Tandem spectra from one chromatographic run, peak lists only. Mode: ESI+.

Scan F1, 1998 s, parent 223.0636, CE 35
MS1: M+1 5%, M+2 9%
mz | Int.
--- | ---
182.9109 | 2
205.1770 | 1
207.0988 | 100
208.0875 | 17
209.0242 | 8
210.0539 | 2

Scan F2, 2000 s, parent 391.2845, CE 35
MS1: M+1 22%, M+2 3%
mz | Int.
--- | ---
121.1042 | 1
149.0570 | 100
167.1015 | 27
181.1490 | 1
191.0189 | 1
199.2057 | 1
227.2269 | 1
257.3203 | 3
258.7419 | 2
260.2554 | 14
278.9427 | 29
297.2662 | 2
298.9484 | 3
323.2510 | 1
341.3200 | 14
342.2610 | 19
349.7077 | 2
356.1196 | 2
359.0230 | 3
359.9276 | 5
373.2440 | 7
374.2108 | 2

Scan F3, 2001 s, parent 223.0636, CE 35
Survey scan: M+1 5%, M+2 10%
mz | Int.
--- | ---
182.9743 | 2
205.1416 | 2
207.0633 | 100
208.0916 | 19
209.0576 | 8
210.1101 | 2

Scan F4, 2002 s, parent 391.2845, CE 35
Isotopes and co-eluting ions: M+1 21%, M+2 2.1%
mz | Int.
--- | ---
149.1375 | 100
167.0842 | 17
194.9626 | 1
260.0834 | 5
260.7786 | 4
279.0935 | 28
285.1915 | 1
324.1226 | 1
328.2597 | 2
331.2244 | 1
332.3543 | 1
333.2768 | 1
335.3398 | 1
342.3870 | 18
355.3362 | 1
356.2423 | 3
358.9704 | 5
359.9989 | 4
368.3972 | 1
372.4448 | 4
373.2826 | 13
374.2203 | 3

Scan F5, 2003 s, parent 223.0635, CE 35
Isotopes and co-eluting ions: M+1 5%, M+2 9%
mz | Int.
--- | ---
183.0874 | 2
205.1399 | 1
207.0540 | 100
208.1306 | 20
209.0503 | 8
210.1054 | 2

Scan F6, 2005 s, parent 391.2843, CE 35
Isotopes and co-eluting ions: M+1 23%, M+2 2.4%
mz | Int.
--- | ---
121.1343 | 2
149.0261 | 100
166.9335 | 23
258.1235 | 1
260.0198 | 8
260.8310 | 4
265.3055 | 1
278.8896 | 30
297.0741 | 2
307.0008 | 2
341.3330 | 15
342.2357 | 18
350.0999 | 1
355.1117 | 2
356.1839 | 2
360.1651 | 7
372.4411 | 5
373.3174 | 8
374.3544 | 2
381.7810 | 4

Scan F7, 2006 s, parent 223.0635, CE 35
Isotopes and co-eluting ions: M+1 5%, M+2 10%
mz | Int.
--- | ---
182.9202 | 2
205.1818 | 1
207.0397 | 100
208.1152 | 19
209.0473 | 9
210.1235 | 2

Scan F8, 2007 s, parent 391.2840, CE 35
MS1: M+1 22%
mz | Int.
--- | ---
149.0187 | 100
167.0738 | 25
237.2198 | 2
259.9015 | 6
278.8508 | 32
297.8646 | 1
298.7751 | 1
316.3114 | 2
328.1514 | 1
330.6940 | 2
341.1879 | 14
342.3442 | 19
344.9742 | 3
350.0629 | 2
355.0248 | 2
356.2311 | 5
358.9049 | 2
360.0164 | 4
371.1411 | 2
372.9124 | 6
373.7816 | 2

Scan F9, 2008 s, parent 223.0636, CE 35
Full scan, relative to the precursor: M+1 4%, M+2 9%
mz | Int.
--- | ---
183.1398 | 1
205.2095 | 1
207.0377 | 100
208.0910 | 19
209.0521 | 9
210.0355 | 1

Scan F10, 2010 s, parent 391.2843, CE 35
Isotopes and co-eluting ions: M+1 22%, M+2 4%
mz | Int.
--- | ---
149.0247 | 100
166.9866 | 23
195.2002 | 2
241.8771 | 1
260.2920 | 14
278.8609 | 42
299.1122 | 2
317.1822 | 1
327.2867 | 2
328.1492 | 1
341.1927 | 15
342.2647 | 28
346.1950 | 1
356.2410 | 5
359.1463 | 3
360.1907 | 4
362.8247 | 2
370.0873 | 2
373.3061 | 7
374.2530 | 3
382.0022 | 1

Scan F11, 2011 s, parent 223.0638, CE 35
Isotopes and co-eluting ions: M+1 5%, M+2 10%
mz | Int.
--- | ---
183.0408 | 2
205.1844 | 1
207.0935 | 100
208.1450 | 17
209.0578 | 7
210.0355 | 2

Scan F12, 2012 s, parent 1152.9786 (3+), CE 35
mz | Int.
--- | ---
459.0551 | 9
976.3170 | 9
1007.3605 | 7
1026.0293 | 12
1082.5613 | 9
1117.8354 | 6
1118.7249 | 11
1134.0513 | 7
1140.2942 | 35
1223.9668 | 9
1224.7749 | 16
1280.4554 | 10
1345.1064 | 6
1389.0443 | 15
1446.2665 | 22
1480.4452 | 21
1481.2540 | 13
1489.1246 | 70
1490.0374 | 100
1491.1101 | 7
1546.3330 | 19
1589.6342 | 11

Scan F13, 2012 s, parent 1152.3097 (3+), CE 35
mz | Int.
--- | ---
459.0136 | 5
1007.3636 | 3
1025.5654 | 5
1081.9667 | 7
1117.5919 | 6
1119.9935 | 4
1124.5078 | 4
1134.1553 | 4
1139.7109 | 14
1167.1749 | 4
1223.9563 | 10
1280.7878 | 4
1290.1780 | 4
1388.2916 | 8
1437.3971 | 3
1445.5177 | 14
1480.0243 | 19
1480.9042 | 6
1489.1024 | 100
1490.3368 | 6
1545.7001 | 13
1589.1163 | 5

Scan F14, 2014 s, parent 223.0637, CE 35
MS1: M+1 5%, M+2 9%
mz | Int.
--- | ---
183.0048 | 1
205.1864 | 1
207.0557 | 100
208.0567 | 19
209.0065 | 10
210.0117 | 2

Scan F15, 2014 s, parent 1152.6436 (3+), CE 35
mz | Int.
--- | ---
459.0902 | 12
976.3224 | 14
1025.7649 | 12
1082.5182 | 26
1117.7266 | 13
1134.0867 | 17
1139.7148 | 24
1140.3541 | 32
1167.2960 | 12
1223.9792 | 18
1280.3158 | 12
1387.8693 | 17
1388.6497 | 17
1445.8605 | 37
1479.9070 | 12
1480.7219 | 27
1488.8308 | 74
1489.4308 | 100
1490.0674 | 55
1545.7324 | 33
1546.5944 | 9
1589.3850 | 11

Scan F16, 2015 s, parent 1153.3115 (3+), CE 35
mz | Int.
--- | ---
458.9368 | 8
1025.9565 | 5
1082.4183 | 8
1118.8191 | 8
1124.8258 | 5
1131.8274 | 8
1140.5281 | 41
1223.8918 | 10
1224.6775 | 7
1281.8976 | 5
1388.6158 | 12
1389.3633 | 10
1445.8287 | 10
1446.8046 | 23
1480.5510 | 16
1481.4922 | 19
1489.2388 | 23
1490.0977 | 100
1490.9191 | 22
1546.8136 | 16
1589.7924 | 7
1590.7108 | 6

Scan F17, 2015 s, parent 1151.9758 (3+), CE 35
mz | Int.
--- | ---
459.1643 | 9
932.4852 | 6
976.0316 | 7
989.6589 | 4
1025.5371 | 8
1059.9803 | 5
1082.0693 | 16
1117.9590 | 6
1133.7407 | 17
1139.7991 | 19
1167.2887 | 6
1223.8608 | 16
1280.1268 | 4
1290.2393 | 6
1387.8264 | 17
1445.3383 | 10
1446.0901 | 8
1479.7549 | 25
1480.6232 | 4
1488.7924 | 100
1489.6194 | 10
1545.8004 | 13

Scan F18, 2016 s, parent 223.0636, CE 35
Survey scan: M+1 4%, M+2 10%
mz | Int.
--- | ---
183.0773 | 3
205.1503 | 1
207.0795 | 100
208.0668 | 20
209.0223 | 10
210.0579 | 2

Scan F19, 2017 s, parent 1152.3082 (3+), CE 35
mz | Int.
--- | ---
459.1236 | 13
897.0681 | 10
976.1206 | 16
1007.4310 | 14
1025.6831 | 26
1082.3553 | 23
1117.7679 | 12
1120.2544 | 10
1139.7076 | 47
1140.5511 | 11
1167.3013 | 14
1223.8684 | 29
1280.3093 | 17
1403.6014 | 10
1445.5153 | 19
1480.0485 | 27
1488.7466 | 100
1489.3927 | 92
1490.5394 | 13
1545.3500 | 13
1546.1932 | 11
1589.2289 | 12

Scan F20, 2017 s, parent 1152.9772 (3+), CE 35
mz | Int.
--- | ---
458.9987 | 5
1026.7515 | 7
1082.3923 | 10
1083.1865 | 5
1117.7222 | 7
1134.3175 | 5
1140.3169 | 33
1167.4048 | 5
1168.0684 | 4
1224.0217 | 8
1224.7742 | 9
1281.1089 | 7
1388.3531 | 9
1446.1307 | 19
1480.6647 | 17
1481.4865 | 8
1488.8400 | 12
1489.8734 | 100
1545.7015 | 10
1546.5707 | 12
1589.4633 | 5
1590.5405 | 7

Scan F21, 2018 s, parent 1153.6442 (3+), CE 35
mz | Int.
--- | ---
459.0398 | 7
1026.6675 | 7
1082.9047 | 8
1083.8752 | 8
1119.5369 | 11
1135.0640 | 8
1140.8680 | 42
1168.3167 | 14
1224.5894 | 8
1225.2788 | 10
1280.9615 | 7
1389.0243 | 12
1446.1696 | 11
1447.1116 | 17
1480.5988 | 8
1481.4088 | 14
1482.0751 | 8
1490.0449 | 100
1491.1525 | 67
1546.2850 | 9
1547.0100 | 10
1590.7554 | 6

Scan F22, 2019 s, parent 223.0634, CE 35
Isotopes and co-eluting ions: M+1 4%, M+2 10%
mz | Int.
--- | ---
183.0789 | 2
205.1516 | 2
207.0775 | 100
208.0646 | 19
209.0000 | 9
210.0171 | 2

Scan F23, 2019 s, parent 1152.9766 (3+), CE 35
mz | Int.
--- | ---
459.0866 | 6
1025.7292 | 6
1026.7153 | 7
1082.8134 | 12
1118.2279 | 9
1140.1394 | 27
1140.9302 | 12
1224.0989 | 14
1280.8735 | 6
1281.5410 | 6
1388.7789 | 8
1446.1510 | 18
1446.9852 | 9
1480.0574 | 7
1480.7692 | 16
1488.8926 | 15
1489.7516 | 100
1490.6791 | 23
1545.6179 | 7
1546.2715 | 10
1546.8983 | 13
1589.9923 | 12

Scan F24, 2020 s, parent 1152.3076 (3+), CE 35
mz | Int.
--- | ---
459.0585 | 7
976.0481 | 6
1007.3353 | 9
1025.6646 | 7
1082.0688 | 11
1117.5376 | 13
1118.3914 | 6
1139.4658 | 10
1140.0867 | 15
1167.4502 | 6
1219.3033 | 7
1223.7051 | 13
1224.3213 | 14
1290.4480 | 7
1344.3052 | 6
1436.4557 | 8
1445.4742 | 12
1480.0708 | 26
1488.4417 | 9
1489.0806 | 100
1545.3661 | 15
1589.3511 | 11

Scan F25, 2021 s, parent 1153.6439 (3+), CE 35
mz | Int.
--- | ---
976.6893 | 8
1026.6862 | 11
1118.8293 | 11
1119.7810 | 11
1125.6014 | 14
1141.0852 | 44
1224.5696 | 22
1225.5886 | 13
1281.5955 | 8
1346.0381 | 8
1388.9896 | 10
1389.9874 | 8
1446.4891 | 23
1447.3800 | 14
1480.8280 | 20
1481.6940 | 25
1489.1270 | 14
1490.1637 | 100
1490.9672 | 78
1546.5564 | 9
1547.3785 | 24
1590.6898 | 8

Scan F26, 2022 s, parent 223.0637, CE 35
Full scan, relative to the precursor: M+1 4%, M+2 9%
mz | Int.
--- | ---
183.0934 | 2
205.1293 | 1
207.0833 | 100
208.0655 | 19
209.0419 | 9
210.0707 | 2

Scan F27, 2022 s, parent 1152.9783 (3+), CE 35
mz | Int.
--- | ---
1025.8081 | 6
1060.0952 | 5
1082.4728 | 8
1118.8323 | 5
1125.0520 | 6
1134.5720 | 5
1140.0192 | 8
1140.6440 | 13
1167.9967 | 6
1224.1088 | 8
1224.9443 | 6
1281.4268 | 4
1388.2367 | 6
1388.8604 | 6
1445.6659 | 8
1446.5370 | 8
1480.3102 | 8
1480.9963 | 12
1488.7511 | 8
1489.8010 | 100
1546.2987 | 14
1589.6360 | 6

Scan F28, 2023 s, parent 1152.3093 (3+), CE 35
mz | Int.
--- | ---
458.9712 | 16
1007.2552 | 9
1025.7964 | 14
1082.2461 | 17
1117.5466 | 8
1118.2780 | 11
1124.7855 | 8
1133.8943 | 11
1139.4857 | 10
1140.1173 | 39
1167.1050 | 7
1223.9259 | 27
1280.3948 | 14
1290.3186 | 8
1344.3885 | 13
1388.0035 | 19
1445.4014 | 24
1480.1779 | 40
1488.7516 | 100
1489.4316 | 82
1502.7000 | 9
1545.4991 | 21

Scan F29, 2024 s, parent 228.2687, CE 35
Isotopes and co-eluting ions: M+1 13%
mz | Int.
--- | ---
85.0608 | 5
175.1539 | 6
186.9951 | 100
193.1588 | 8
199.8987 | 1
204.7587 | 2
210.1119 | 7
211.2153 | 9
212.2016 | 1

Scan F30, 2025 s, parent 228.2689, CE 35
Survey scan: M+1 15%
mz | Int.
--- | ---
85.1189 | 4
147.1682 | 1
151.1005 | 2
155.1278 | 3
169.1128 | 2
170.2048 | 2
175.1613 | 4
181.1845 | 2
185.0921 | 2
186.9246 | 100
188.0167 | 4
191.1801 | 2
193.1550 | 4
199.8716 | 1
201.2114 | 1
209.2043 | 8
210.2230 | 4
211.1137 | 15
212.0557 | 2
215.1235 | 2
215.8705 | 2
218.1396 | 1

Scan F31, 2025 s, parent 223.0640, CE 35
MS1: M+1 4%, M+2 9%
mz | Int.
--- | ---
207.0835 | 100
209.0376 | 9

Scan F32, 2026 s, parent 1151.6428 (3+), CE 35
mz | Int.
--- | ---
1025.9739 | 9
1082.3373 | 11
1083.0503 | 10
1117.6147 | 7
1118.3324 | 11
1134.0947 | 14
1140.1350 | 33
1224.0662 | 10
1280.8879 | 10
1344.5431 | 7
1388.3680 | 7
1389.0796 | 7
1445.8077 | 38
1480.3048 | 21
1481.1327 | 12
1488.6776 | 26
1489.4110 | 100
1490.0293 | 45
1490.9174 | 7
1545.6913 | 17
1546.4006 | 18
1589.2992 | 9

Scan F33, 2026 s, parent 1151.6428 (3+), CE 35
mz | Int.
--- | ---
1026.0822 | 8
1082.5458 | 13
1083.6633 | 9
1118.0103 | 9
1118.8286 | 15
1125.3085 | 7
1134.6787 | 8
1140.6254 | 35
1224.0492 | 19
1225.1318 | 13
1280.6543 | 11
1345.6665 | 14
1388.5708 | 10
1389.4825 | 10
1445.7094 | 10
1446.6547 | 34
1481.3043 | 29
1482.0826 | 10
1489.5668 | 78
1490.5907 | 100
1546.0621 | 13
1590.3645 | 8

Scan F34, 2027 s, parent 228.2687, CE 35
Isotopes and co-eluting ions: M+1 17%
mz | Int.
--- | ---
151.1331 | 1
154.9052 | 1
168.9593 | 3
175.0952 | 4
183.1628 | 1
186.9512 | 100
188.0129 | 2
206.1706 | 2
206.9016 | 2
209.1619 | 8
210.2342 | 4
211.2015 | 10
212.1578 | 1
216.2337 | 1

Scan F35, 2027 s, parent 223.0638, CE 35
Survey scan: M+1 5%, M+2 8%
mz | Int.
--- | ---
207.0444 | 100
208.9890 | 9

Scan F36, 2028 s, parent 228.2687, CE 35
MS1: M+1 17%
mz | Int.
--- | ---
77.0974 | 16
119.1207 | 3
133.1545 | 5
147.1165 | 2
151.1972 | 9
155.0738 | 5
159.1699 | 9
169.1534 | 5
173.1644 | 8
176.1617 | 5
183.0521 | 12
185.2222 | 3
187.0591 | 10
187.9719 | 36
197.1427 | 5
199.1568 | 5
201.1830 | 8
208.2392 | 14
211.1365 | 100
212.2089 | 10
214.2281 | 3
220.1344 | 7

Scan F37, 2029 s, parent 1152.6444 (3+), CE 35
mz | Int.
--- | ---
932.9431 | 10
976.4943 | 7
1025.7573 | 8
1082.3877 | 7
1117.8308 | 11
1134.4846 | 13
1140.3252 | 20
1167.8663 | 15
1223.6879 | 7
1224.4419 | 16
1280.5248 | 12
1388.1350 | 11
1388.9447 | 13
1445.3129 | 7
1446.1044 | 13
1479.8457 | 8
1480.5944 | 29
1481.4705 | 9
1489.1593 | 100
1489.9183 | 64
1546.0380 | 20
1589.5765 | 20

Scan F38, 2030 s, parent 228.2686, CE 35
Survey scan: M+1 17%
mz | Int.
--- | ---
85.1060 | 2
155.0329 | 4
169.0862 | 3
173.1431 | 1
175.2002 | 3
183.1042 | 1
185.0653 | 1
187.0215 | 100
188.0611 | 3
191.1837 | 2
193.1945 | 6
204.1785 | 1
206.0187 | 2
206.9270 | 5
207.8668 | 2
209.1303 | 8
211.1056 | 14
212.0273 | 1
218.9901 | 1

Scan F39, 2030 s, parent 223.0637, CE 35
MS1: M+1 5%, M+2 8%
mz | Int.
--- | ---
207.0593 | 100
209.0209 | 9

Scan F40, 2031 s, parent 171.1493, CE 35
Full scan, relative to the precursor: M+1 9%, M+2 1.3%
mz | Int.
--- | ---
72.0843 | 16
89.0778 | 100
128.9912 | 1
130.0281 | 5
135.1314 | 2
140.9633 | 1
143.1117 | 1
153.1046 | 9

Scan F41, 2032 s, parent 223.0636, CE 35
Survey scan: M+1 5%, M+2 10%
mz | Int.
--- | ---
183.0461 | 2
194.2248 | 2
205.1980 | 1
207.0893 | 100
208.1444 | 21
209.0355 | 7
210.0209 | 2

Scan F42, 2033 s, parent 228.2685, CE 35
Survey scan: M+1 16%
mz | Int.
--- | ---
175.2211 | 7
186.9640 | 100
193.2074 | 12
200.1995 | 2
207.1836 | 3
207.9136 | 1
210.1937 | 11
211.2218 | 8
216.2374 | 1
219.1455 | 2

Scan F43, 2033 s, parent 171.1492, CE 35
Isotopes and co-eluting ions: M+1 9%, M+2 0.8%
mz | Int.
--- | ---
67.0891 | 3
89.9120 | 8
109.0564 | 20
115.0762 | 7
125.0324 | 18
126.1188 | 2
129.1615 | 36
130.1385 | 100
135.0974 | 24
141.1061 | 5
148.0819 | 6
150.0595 | 14
154.1670 | 2
155.1919 | 1
156.1229 | 12
158.9234 | 4
162.1920 | 41

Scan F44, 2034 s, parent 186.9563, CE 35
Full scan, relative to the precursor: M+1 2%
mz | Int.
--- | ---
88.0890 | 4
97.1084 | 16
115.0685 | 29
124.9660 | 24
128.9591 | 8
130.9937 | 1
136.0090 | 1
138.0932 | 2
143.0992 | 20
145.9557 | 100
164.0094 | 6
169.0874 | 2

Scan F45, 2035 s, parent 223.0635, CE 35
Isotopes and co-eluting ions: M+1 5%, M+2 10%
mz | Int.
--- | ---
183.0720 | 2
194.2218 | 1
205.2097 | 1
207.0667 | 100
208.1524 | 20
209.0461 | 7
210.0976 | 2

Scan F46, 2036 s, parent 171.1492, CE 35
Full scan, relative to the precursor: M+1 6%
mz | Int.
--- | ---
72.0800 | 15
89.1118 | 100
129.1581 | 2
130.0732 | 3
143.1784 | 2
153.1226 | 6

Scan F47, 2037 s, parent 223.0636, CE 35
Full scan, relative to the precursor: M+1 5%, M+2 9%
mz | Int.
--- | ---
183.0531 | 2
205.2010 | 1
207.0871 | 100
208.0641 | 20
209.0267 | 9
210.0587 | 1

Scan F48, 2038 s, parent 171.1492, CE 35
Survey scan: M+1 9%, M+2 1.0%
mz | Int.
--- | ---
84.9101 | 2
101.0676 | 12
109.1094 | 18
115.0318 | 6
129.1113 | 13
130.1105 | 45
133.1366 | 6
135.0848 | 25
143.0573 | 24
150.1417 | 34
150.9880 | 2
153.0509 | 100
155.1827 | 2
163.1791 | 12

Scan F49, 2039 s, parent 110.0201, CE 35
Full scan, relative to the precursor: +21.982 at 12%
mz | Int.
--- | ---
82.0440 | 100
99.8657 | 21
101.9092 | 48
105.0003 | 76

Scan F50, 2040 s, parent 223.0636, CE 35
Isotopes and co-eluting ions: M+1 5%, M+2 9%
mz | Int.
--- | ---
183.0331 | 1
205.1117 | 1
207.0572 | 100
208.0727 | 20
209.0029 | 9
210.0296 | 2

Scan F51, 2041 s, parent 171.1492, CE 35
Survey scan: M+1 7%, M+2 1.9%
mz | Int.
--- | ---
89.0874 | 100
130.0951 | 3
135.0911 | 1
143.1703 | 2
153.1647 | 7

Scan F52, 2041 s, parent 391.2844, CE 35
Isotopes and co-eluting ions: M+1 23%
mz | Int.
--- | ---
149.0877 | 100
167.0211 | 27
238.9608 | 2
249.2636 | 2
257.1797 | 1
259.1340 | 2
260.0497 | 8
279.0157 | 26
299.0081 | 3
327.2359 | 2
332.0463 | 2
341.2946 | 16
342.3362 | 23
345.0458 | 1
349.2065 | 2
350.0435 | 2
351.1889 | 2
356.1512 | 7
359.9924 | 4
366.0362 | 2
372.9949 | 7
374.0483 | 3

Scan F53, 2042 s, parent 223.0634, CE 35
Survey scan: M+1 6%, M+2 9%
mz | Int.
--- | ---
183.0095 | 2
205.1287 | 1
207.0669 | 100
208.0787 | 19
209.0192 | 9
210.0209 | 1

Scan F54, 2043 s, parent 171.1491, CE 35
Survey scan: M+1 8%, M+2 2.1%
mz | Int.
--- | ---
58.9919 | 2
86.0373 | 2
91.9919 | 2
93.0402 | 3
107.1148 | 3
112.1038 | 1
114.0386 | 2
116.1158 | 2
125.1559 | 18
125.9568 | 1
128.0318 | 4
130.1634 | 45
135.0913 | 27
136.1180 | 2
141.0556 | 6
143.1720 | 46
147.1263 | 2
149.1259 | 2
153.1898 | 100
154.9040 | 6
162.1972 | 6

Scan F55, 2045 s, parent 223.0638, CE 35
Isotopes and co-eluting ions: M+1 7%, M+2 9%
mz | Int.
--- | ---
182.9868 | 2
205.2150 | 1
207.0684 | 100
208.1353 | 20
209.0490 | 8
209.9861 | 2

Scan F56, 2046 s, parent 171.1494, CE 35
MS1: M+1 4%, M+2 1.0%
mz | Int.
--- | ---
66.9367 | 4
70.9798 | 2
80.9933 | 4
85.9843 | 3
87.0122 | 2
97.1200 | 1
99.0241 | 2
117.0765 | 2
123.9512 | 4
124.9960 | 11
127.0422 | 11
130.0449 | 59
133.1222 | 2
135.8679 | 2
142.1624 | 1
142.9185 | 16
150.1733 | 22
153.0707 | 100

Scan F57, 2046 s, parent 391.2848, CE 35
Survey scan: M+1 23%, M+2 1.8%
mz | Int.
--- | ---
149.0743 | 100
164.9951 | 1
167.0993 | 18
260.0356 | 5
278.8636 | 26
298.9926 | 1
341.3115 | 11
342.3318 | 18
347.8150 | 1
349.3484 | 2
350.1014 | 1
355.2729 | 4
356.2644 | 3
360.1176 | 6
372.8461 | 7
373.7274 | 3

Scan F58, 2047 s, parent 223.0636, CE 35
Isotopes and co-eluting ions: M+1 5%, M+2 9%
mz | Int.
--- | ---
183.0720 | 2
205.1374 | 1
207.0880 | 100
208.0779 | 18
209.0209 | 9
210.0793 | 2

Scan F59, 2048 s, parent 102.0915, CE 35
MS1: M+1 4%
mz | Int.
--- | ---
63.0335 | 8
85.0941 | 100
92.0029 | 26

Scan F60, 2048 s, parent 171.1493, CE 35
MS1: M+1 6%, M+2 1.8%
mz | Int.
--- | ---
57.9853 | 2
72.0949 | 100
97.0351 | 2
101.0753 | 4
130.1487 | 13
133.0958 | 1
138.9653 | 6
143.1099 | 10
144.1761 | 2
149.9874 | 10
153.1611 | 35
154.1099 | 1
155.9030 | 3
161.9656 | 7

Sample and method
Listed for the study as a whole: Physcomitrium patens, blank sample
Mass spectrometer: LTQ-Orbitrap XL (Thermo Fisher Scientific)
Sample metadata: tissue: gametophore; organism: Physcomitrium patens; treatment: 18O treatment; strain: Gransden
Dataset: Physcomitrella patens metabolite analysis using stable isotopes
